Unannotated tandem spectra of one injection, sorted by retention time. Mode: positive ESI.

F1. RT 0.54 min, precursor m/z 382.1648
m/z	rel. int.
84.9609	6
138.0228	8
156.0325	5
184.0278	100
185.0311	7
202.0389	98
203.0412	6
220.0479	28
283.0963	14
301.1078	7

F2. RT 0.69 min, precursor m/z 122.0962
m/z	rel. int.
77.0391	53
78.0433	4
79.0541	45
95.0486	16
96.0526	3
103.0542	79
104.0582	12
105.0446	24
105.0698	100
106.0728	14

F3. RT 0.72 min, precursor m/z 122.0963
m/z	rel. int.
77.0385	66
78.0432	4
79.0542	32
81.0329	3
95.0483	18
103.0539	89
104.0575	12
105.0452	32
105.0695	100
106.0728	13

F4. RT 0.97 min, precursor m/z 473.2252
m/z	rel. int.
116.0708	14
187.1441	6
195.0755	52
196.0790	8
223.0708	100
224.0749	14
232.1432	5
294.1447	15
322.1370	12
323.1393	6

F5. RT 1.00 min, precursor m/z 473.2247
m/z	rel. int.
116.0711	16
195.0761	55
196.0762	5
213.0882	6
215.1390	5
223.0709	100
224.0752	25
232.1440	6
294.1411	12
322.1392	11

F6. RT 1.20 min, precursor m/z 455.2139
m/z	rel. int.
116.0706	14
136.0629	5
144.0813	6
195.0764	85
196.0820	6
223.0707	100
224.0762	13
232.1434	8
294.1454	7
322.1398	5

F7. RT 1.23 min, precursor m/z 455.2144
m/z	rel. int.
116.0699	19
177.0651	6
179.0804	5
195.0758	81
196.0811	11
213.0864	8
223.0705	100
224.0738	13
294.1425	10
322.1402	6

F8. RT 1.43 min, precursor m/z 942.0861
m/z	rel. int.
159.0273	75
163.0433	4
321.0629	100
322.0663	16
323.0612	5

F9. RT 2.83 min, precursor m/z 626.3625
m/z	rel. int.
339.1681	4
478.9971	4
540.0111	3
541.0060	11
542.0151	3
559.0196	3
622.0228	7
623.0324	100
624.0336	30
626.3630	24

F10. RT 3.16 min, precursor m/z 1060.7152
m/z	rel. int.
70.0669	10
187.1072	100
188.1108	13
215.1421	10
286.1793	7
856.4193	8
889.6281	6
999.0100	7
1057.5765	7
1060.7234	25

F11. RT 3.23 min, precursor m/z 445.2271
m/z	rel. int.
184.0896	40
185.0974	31
188.1060	9
201.1149	10
202.1222	14
216.1382	100
217.1428	13
342.1638	10
401.2354	19
402.2408	6

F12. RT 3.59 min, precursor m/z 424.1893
m/z	rel. int.
110.0715	6
120.0788	6
124.0744	15
138.0879	6
180.1018	100
181.1054	13
269.1772	6
303.1685	7
328.2499	17
346.2611	5

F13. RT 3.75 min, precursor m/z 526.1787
m/z	rel. int.
369.1710	5
387.1840	10
405.1964	11
423.2054	7
485.1522	57
486.1545	17
487.1557	5
503.1624	100
504.1664	25
505.1632	9

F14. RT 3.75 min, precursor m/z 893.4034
m/z	rel. int.
271.2055	17
272.2094	4
283.2047	3
295.2067	3
313.2159	10
331.2262	100
332.2297	24
333.2334	4
349.2361	35
350.2414	8

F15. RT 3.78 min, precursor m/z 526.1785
m/z	rel. int.
180.1029	13
393.1928	6
405.1927	7
411.2012	7
485.1530	40
486.1519	12
503.1621	100
504.1624	24
505.1625	10
521.1732	10

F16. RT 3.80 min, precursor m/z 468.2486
m/z	rel. int.
180.1035	6
185.1644	4
211.1174	4
285.1590	15
286.1608	4
343.1639	18
344.1729	100
345.1779	22
466.2938	4
468.2513	8

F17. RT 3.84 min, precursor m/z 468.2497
m/z	rel. int.
156.0772	4
180.1010	3
271.1452	5
285.1601	22
286.1664	3
343.1654	17
344.1734	100
345.1765	24
346.1808	3
468.2503	8

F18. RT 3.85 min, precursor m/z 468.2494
m/z	rel. int.
156.0783	6
170.0604	4
180.1017	8
212.1298	4
285.1599	19
343.1662	29
344.1734	100
345.1772	24
346.1784	7
468.2480	6

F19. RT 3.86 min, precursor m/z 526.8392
m/z	rel. int.
86.0959	12
157.1344	27
171.1120	9
227.1003	11
255.0678	24
274.0400	36
277.0471	100
283.0446	29
329.0356	10
486.2948	16

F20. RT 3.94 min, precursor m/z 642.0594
m/z	rel. int.
345.1443	72
346.1468	20
359.1614	15
497.2249	13
521.0746	50
539.0865	100
540.0894	42
557.0913	25
558.1016	12
619.0411	16

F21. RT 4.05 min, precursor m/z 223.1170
m/z	rel. int.
126.0242	31
145.0875	13
170.0736	9
173.0803	12
174.0912	87
175.0936	11
185.0982	9
188.1055	19
202.1220	100
220.0760	10

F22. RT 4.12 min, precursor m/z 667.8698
m/z	rel. int.
114.0676	6
169.1345	15
180.1014	12
183.1500	13
229.1545	100
230.1573	12
259.1066	7
308.1997	7
425.2781	12
622.0274	33

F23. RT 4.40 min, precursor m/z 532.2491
m/z	rel. int.
124.0752	9
180.1018	100
181.1055	11
303.1699	38
304.1752	6
407.1606	3
410.2902	12
445.2292	9
463.2329	7
481.2480	7

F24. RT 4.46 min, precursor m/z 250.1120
m/z	rel. int.
91.0491	3
134.0449	40
135.0497	4
165.0242	15
167.0256	4
182.0486	100
183.0492	6
194.0464	5
204.1352	4
250.1117	4

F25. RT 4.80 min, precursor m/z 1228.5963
m/z	rel. int.
138.0556	10
168.0657	20
204.0867	62
357.2768	5
366.1399	100
367.1415	19
512.1991	43
513.2023	4
514.2031	5
528.1934	6

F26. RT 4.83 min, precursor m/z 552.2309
m/z	rel. int.
395.2258	93
396.2293	27
411.2233	24
413.2362	99
414.2404	22
431.2473	29
493.1931	100
494.1953	30
511.2036	74
512.2083	20

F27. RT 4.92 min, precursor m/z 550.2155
m/z	rel. int.
411.2201	26
429.2320	37
447.2419	78
448.2464	14
509.1889	57
510.1895	9
527.1985	100
528.2061	26
529.1962	9
545.2068	27

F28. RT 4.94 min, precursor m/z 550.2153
m/z	rel. int.
411.2238	28
429.2309	36
430.2320	19
447.2427	61
448.2476	16
509.1863	49
527.1987	100
528.2029	26
529.2020	16
545.2112	22

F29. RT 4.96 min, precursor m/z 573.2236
m/z	rel. int.
164.9185	6
166.0867	29
180.1024	5
283.0599	23
291.1695	5
448.1403	100
449.1440	52
450.1535	26
451.1561	4
529.2158	6

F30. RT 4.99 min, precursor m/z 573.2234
m/z	rel. int.
166.0864	22
180.1017	3
283.0612	14
284.0647	2
413.2353	2
433.1208	2
448.1390	100
449.1431	28
450.1456	3
456.3437	3

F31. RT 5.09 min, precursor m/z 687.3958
m/z	rel. int.
158.0402	4
163.0588	3
195.1401	3
215.1805	5
221.1536	4
301.1536	4
339.2652	15
357.2798	100
358.2827	25
359.2877	4

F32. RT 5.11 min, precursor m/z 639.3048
m/z	rel. int.
148.0031	6
166.0896	7
288.1477	9
301.1545	100
302.1562	19
303.1640	11
371.1622	10
413.1731	20
431.1797	58
432.1901	7

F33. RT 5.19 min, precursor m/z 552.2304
m/z	rel. int.
395.2267	68
396.2272	17
413.2369	81
414.2393	26
431.2488	27
493.1935	86
494.1970	26
511.2035	100
512.2077	30
529.2141	77

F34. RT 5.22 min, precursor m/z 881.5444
m/z	rel. int.
337.2516	4
339.2693	4
355.2638	100
356.2668	26
357.2787	55
358.2831	14
373.2737	70
374.2773	20
375.2858	4
391.2835	4

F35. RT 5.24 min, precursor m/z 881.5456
m/z	rel. int.
339.2686	8
355.2647	100
356.2675	35
357.2778	79
358.2780	9
373.2730	77
374.2760	20
375.2803	9
391.2828	6
397.2648	5

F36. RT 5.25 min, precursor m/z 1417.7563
m/z	rel. int.
339.2672	6
357.2789	100
358.2832	21
375.2906	22
376.2931	5
473.2570	4
749.5701	3
767.5864	7
768.5810	3
865.5507	4

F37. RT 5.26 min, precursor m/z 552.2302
m/z	rel. int.
395.2269	77
396.2262	22
413.2369	92
414.2411	32
431.2467	40
493.1927	100
511.2032	98
512.2036	34
529.2139	97
530.2175	26

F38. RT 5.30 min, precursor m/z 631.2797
m/z	rel. int.
329.1178	48
347.1281	71
365.1388	73
366.1384	13
377.1381	11
452.1862	20
506.1933	22
508.2133	38
509.2131	13
631.2785	100

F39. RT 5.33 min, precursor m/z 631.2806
m/z	rel. int.
140.0666	22
329.1167	40
341.1190	13
347.1288	57
365.1389	32
366.1422	15
452.1848	13
506.1975	22
508.2107	27
631.2816	100

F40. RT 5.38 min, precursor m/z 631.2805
m/z	rel. int.
180.1022	17
329.1176	53
347.1282	100
348.1320	16
365.1393	51
366.1421	14
452.1835	18
506.1999	17
508.2119	40
631.2792	96

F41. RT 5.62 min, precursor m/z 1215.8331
m/z	rel. int.
805.5317	3
806.5365	2
821.5252	2
822.5239	1
823.5404	100
824.5443	49
825.5478	13
826.5498	4
827.5362	2
1215.8336	2

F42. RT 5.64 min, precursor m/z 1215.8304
m/z	rel. int.
435.2495	11
436.2523	2
819.5075	31
820.5122	37
821.5237	100
822.5292	50
823.5372	42
824.5408	18
825.5247	13
826.5347	5

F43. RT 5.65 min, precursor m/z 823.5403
m/z	rel. int.
373.2766	24
429.2398	31
430.2383	29
431.2420	22
435.2470	59
465.2549	26
624.3671	24
624.8724	45
625.3738	31
821.5237	100

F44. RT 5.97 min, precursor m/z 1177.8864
m/z	rel. int.
339.2688	6
357.2794	100
358.2827	27
359.2859	3
375.2896	19
376.2929	5
767.5825	3
785.5931	17
786.5964	9
787.6001	2

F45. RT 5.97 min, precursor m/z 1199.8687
m/z	rel. int.
357.2796	2
415.2826	100
416.2860	26
417.2888	4
433.2934	12
434.2968	3
608.4208	2
807.5746	19
808.5780	10
809.5815	3

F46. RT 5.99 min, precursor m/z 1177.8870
m/z	rel. int.
339.2687	7
357.2794	100
358.2827	31
359.2856	4
375.2896	21
376.2928	6
393.3002	3
767.5825	3
785.5931	17
786.5965	9

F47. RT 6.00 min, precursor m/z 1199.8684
m/z	rel. int.
357.2797	2
413.2673	4
415.2825	100
416.2860	26
417.2901	4
433.2930	12
434.2965	3
807.5751	19
808.5784	10
809.5812	3

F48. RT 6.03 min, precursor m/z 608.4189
m/z	rel. int.
355.2646	9
357.2788	100
358.2817	32
402.2604	8
429.2289	20
431.2448	25
432.2506	9
447.2437	26
449.2584	30
467.2656	12

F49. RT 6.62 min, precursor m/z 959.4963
m/z	rel. int.
271.0839	3
959.4951	100

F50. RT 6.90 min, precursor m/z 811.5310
m/z	rel. int.
399.3261	45
400.3299	12
811.5389	100

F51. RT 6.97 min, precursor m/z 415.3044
m/z	rel. int.
95.0868	4
123.1167	5
133.1017	4
135.1144	7
149.1313	7
203.1792	4
215.1804	7
297.2789	6
399.3235	13
415.3028	100

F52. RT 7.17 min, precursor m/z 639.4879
m/z	rel. int.
321.2104	27
322.2125	6
339.2209	94
340.2234	19
341.2237	3
357.2320	100
358.2351	23
375.2413	36
376.2506	5
639.4831	28

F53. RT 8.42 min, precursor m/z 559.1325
m/z	rel. int.
223.0629	5
224.0634	5
225.0598	4
227.0472	3
287.0130	3
299.0656	4
355.0712	3
356.0688	4
357.0641	8
559.1320	100

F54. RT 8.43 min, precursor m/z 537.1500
m/z	rel. int.
223.0633	54
225.0441	31
266.9984	30
285.0092	59
286.0112	19
287.0076	18
299.0625	45
355.0687	100
356.0703	33
371.1050	18

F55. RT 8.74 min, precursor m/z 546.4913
m/z	rel. int.
298.3510	19
546.4888	100

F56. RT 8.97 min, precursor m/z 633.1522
m/z	rel. int.
223.0634	10
225.0624	6
285.0119	7
286.0079	5
300.0621	5
301.0597	6
355.0692	9
356.0696	10
357.0692	13
633.1500	100

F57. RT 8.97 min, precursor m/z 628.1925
m/z	rel. int.
223.0631	44
225.0450	20
267.0024	16
281.0500	21
285.0104	34
299.0619	43
355.0701	100
356.0710	37
357.0681	20
359.0284	20

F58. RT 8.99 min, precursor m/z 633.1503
m/z	rel. int.
223.0624	6
224.0630	4
283.0487	4
287.0097	6
301.0614	6
355.0700	6
356.0689	7
357.0665	13
358.0668	4
633.1503	100

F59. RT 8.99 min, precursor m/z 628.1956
m/z	rel. int.
223.0637	54
225.0440	21
281.0514	20
285.0092	33
299.0621	38
355.0705	100
356.0690	29
357.0679	17
359.0256	17
371.1004	23

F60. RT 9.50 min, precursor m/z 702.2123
m/z	rel. int.
223.0610	43
266.9986	20
285.0123	28
299.0627	45
341.0186	20
355.0693	100
356.0706	37
357.0671	18
359.0286	42
371.1022	23

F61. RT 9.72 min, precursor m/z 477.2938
m/z	rel. int.
147.1155	21
153.0013	8
251.0447	12
253.0434	100
254.0464	13
307.1093	14
309.1053	55
310.1089	14
365.1660	27
366.1696	7

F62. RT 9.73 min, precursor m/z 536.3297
m/z	rel. int.
253.0427	63
281.2944	22
282.2802	75
299.3063	24
309.1036	91
310.1083	16
365.1693	100
366.1721	22
421.2339	31
499.2732	19

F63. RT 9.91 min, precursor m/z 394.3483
m/z	rel. int.
134.0963	18
394.3474	100

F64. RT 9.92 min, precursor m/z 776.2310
m/z	rel. int.
223.0631	26
281.0516	15
285.0101	19
299.0624	28
355.0696	100
356.0710	34
357.0670	23
359.0279	29
371.1010	40
429.0897	21

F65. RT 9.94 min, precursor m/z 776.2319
m/z	rel. int.
223.0633	30
281.0506	24
285.0088	23
299.0624	38
355.0703	100
356.0703	36
357.0680	22
359.0277	34
371.1012	32
429.0890	21

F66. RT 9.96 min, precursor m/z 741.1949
m/z	rel. int.
149.0436	36
167.0551	27
239.0950	33
281.0518	50
299.0617	100
300.0620	33
341.0200	31
355.0691	21
359.0279	46
415.0369	29

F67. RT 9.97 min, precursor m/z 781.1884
m/z	rel. int.
223.0643	9
281.0488	6
299.0632	13
300.0618	6
343.0184	6
355.0699	22
356.0699	17
357.0681	21
373.1007	7
781.1899	100

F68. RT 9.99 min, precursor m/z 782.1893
m/z	rel. int.
223.0643	5
283.0474	5
356.0674	7
357.0663	7
359.0289	5
360.0251	7
361.0231	7
782.1918	100

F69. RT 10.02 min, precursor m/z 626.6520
m/z	rel. int.
190.9009	9
355.0716	11
394.9706	6
414.9717	6
540.0044	8
541.0102	15
542.0281	8
623.0317	100
624.0321	67
625.0308	7

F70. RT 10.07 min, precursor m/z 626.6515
m/z	rel. int.
190.9038	7
355.0724	6
456.9948	5
476.9958	6
541.0070	19
542.0137	8
623.0331	100
623.9702	6
624.0342	58
625.0346	9

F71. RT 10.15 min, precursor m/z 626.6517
m/z	rel. int.
190.9027	9
394.9771	6
478.9983	6
540.0127	7
541.0091	16
542.0074	5
622.0406	8
623.0317	100
624.0339	89
625.0436	8

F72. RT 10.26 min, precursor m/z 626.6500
m/z	rel. int.
355.0677	9
478.9861	9
540.0081	5
541.0081	14
559.0184	6
560.0262	5
622.0316	6
623.0314	100
624.0339	62
625.0295	7

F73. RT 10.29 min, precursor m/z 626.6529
m/z	rel. int.
190.8982	7
477.0009	7
540.0114	8
541.0087	16
542.0059	12
559.0227	6
622.0233	6
623.0321	100
624.0349	79
625.0401	9

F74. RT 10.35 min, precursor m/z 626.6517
m/z	rel. int.
190.9021	8
416.9785	5
477.9906	5
478.9926	5
540.0012	6
541.0099	18
542.0026	9
559.0145	7
623.0327	100
624.0340	61

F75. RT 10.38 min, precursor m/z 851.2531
m/z	rel. int.
223.0628	21
299.0620	27
341.0197	14
355.0700	100
356.0714	35
357.0662	21
359.0278	24
371.1027	37
372.1035	14
429.0887	27

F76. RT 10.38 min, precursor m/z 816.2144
m/z	rel. int.
149.0452	22
221.0845	29
239.0958	29
281.0515	25
299.0628	40
355.0703	100
356.0703	28
357.0685	21
359.0299	21
415.0379	21

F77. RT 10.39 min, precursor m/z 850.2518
m/z	rel. int.
223.0636	24
285.0098	15
299.0617	28
355.0706	100
356.0712	30
357.0674	22
359.0290	32
371.1003	31
372.1018	14
429.0871	22

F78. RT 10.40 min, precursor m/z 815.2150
m/z	rel. int.
149.0441	19
221.0849	21
239.0947	29
281.0512	24
285.0106	17
299.0617	41
355.0695	100
356.0714	28
359.0286	17
415.0357	21

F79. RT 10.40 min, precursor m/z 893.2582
m/z	rel. int.
223.0639	20
281.0521	14
299.0603	25
355.0708	100
356.0717	38
357.0692	24
359.0289	33
371.1017	26
429.0879	27
430.0912	11

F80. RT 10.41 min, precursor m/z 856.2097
m/z	rel. int.
223.0646	13
299.0632	18
355.0705	39
356.0699	38
357.0679	51
358.0740	17
359.0327	16
361.0271	21
373.0980	16
856.2069	100

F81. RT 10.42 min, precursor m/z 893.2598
m/z	rel. int.
239.0948	18
281.0503	20
299.0648	27
341.0216	25
355.0700	100
356.0705	31
357.0662	34
359.0287	33
371.1002	35
429.0859	21

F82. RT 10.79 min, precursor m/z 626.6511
m/z	rel. int.
190.9037	7
456.9800	6
477.9969	10
541.0087	19
542.0154	9
559.0220	9
622.0250	6
623.0322	100
624.0341	62
625.0369	6

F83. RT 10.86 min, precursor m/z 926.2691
m/z	rel. int.
223.0638	20
299.0627	28
355.0704	100
356.0710	34
357.0688	24
359.0294	28
371.1012	40
372.1012	16
429.0869	30
430.0902	16

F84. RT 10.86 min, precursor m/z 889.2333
m/z	rel. int.
221.0857	41
239.0950	42
281.0493	29
299.0612	49
341.0209	39
355.0680	100
356.0702	54
359.0269	100
360.0299	30
429.0867	73

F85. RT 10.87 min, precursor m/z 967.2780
m/z	rel. int.
281.0489	14
299.0642	18
341.0169	15
355.0691	100
356.0719	31
357.0664	24
359.0267	35
371.0993	31
429.0884	62
430.0882	21

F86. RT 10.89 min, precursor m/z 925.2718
m/z	rel. int.
223.0624	19
285.0104	18
299.0624	21
341.0186	20
355.0701	100
356.0714	29
357.0667	22
359.0287	30
371.1007	40
429.0887	29

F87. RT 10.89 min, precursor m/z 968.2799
m/z	rel. int.
149.0431	17
281.0519	19
299.0623	25
341.0185	16
355.0702	100
356.0727	22
359.0300	31
371.1020	36
372.1013	17
429.0872	44

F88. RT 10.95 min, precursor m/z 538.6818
m/z	rel. int.
281.2960	26
282.2782	100
283.2831	30
299.3043	26
336.8048	17
363.7939	16
381.8002	19
408.7814	16
426.7970	10
453.7821	21

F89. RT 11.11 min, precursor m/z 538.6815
m/z	rel. int.
280.2610	26
281.2970	11
282.2794	100
283.2822	18
299.3047	14
318.7914	25
336.8067	17
363.7888	17
381.7979	14
453.7892	11

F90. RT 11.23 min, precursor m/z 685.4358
m/z	rel. int.
190.9044	1
685.4360	100

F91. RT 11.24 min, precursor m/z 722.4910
m/z	rel. int.
495.2694	27
496.2694	7
551.3286	29
552.3344	12
607.3934	28
608.3954	11
663.4512	16
664.4597	9
685.4357	100
686.4407	27

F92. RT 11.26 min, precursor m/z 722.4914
m/z	rel. int.
439.2048	8
495.2675	26
496.2664	8
551.3301	26
552.3321	10
607.3887	19
608.3939	11
663.4526	16
685.4359	100
686.4394	27

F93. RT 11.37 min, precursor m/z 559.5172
m/z	rel. int.
559.1333	15
559.4003	9
559.5215	100

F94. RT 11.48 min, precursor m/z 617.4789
m/z	rel. int.
393.9730	8
413.9785	6
455.9858	8
475.9908	7
477.9897	8
540.0070	49
558.0165	15
559.5187	100
560.5205	28
615.5775	6

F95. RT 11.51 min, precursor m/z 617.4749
m/z	rel. int.
393.9721	11
413.9798	9
415.9729	7
455.9772	7
475.9945	10
477.9832	13
540.0059	38
558.0203	13
559.5191	100
560.5223	51

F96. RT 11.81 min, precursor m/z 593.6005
m/z	rel. int.
190.9032	4
309.3275	17
310.3098	100
311.3127	20
312.3151	10
327.3336	34
328.3421	5
593.6009	12

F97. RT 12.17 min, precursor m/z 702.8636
m/z	rel. int.
90.9756	9
158.9638	26
226.9503	100
227.9582	3
294.9401	4
359.8878	3
362.9265	19
430.9142	8
566.8817	3

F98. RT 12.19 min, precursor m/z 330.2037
m/z	rel. int.
124.0873	53
148.0860	29
165.1140	100
166.0951	15
167.8869	11
168.8684	12
200.8581	15
207.1241	37
228.8785	10
258.8648	13

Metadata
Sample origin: Acinonyx jubatus
MS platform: maXis
Preparation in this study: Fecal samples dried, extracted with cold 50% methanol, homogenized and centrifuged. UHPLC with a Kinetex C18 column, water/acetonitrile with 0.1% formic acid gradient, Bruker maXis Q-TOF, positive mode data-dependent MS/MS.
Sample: method: C18 UHPLC, maXis Q-TOF, positive mode; extract: 50% methanol; treatment: beef-only diet; material: feces
Study: SEED - Cheetah diet / livers necrosis study - Ion Identity Networking
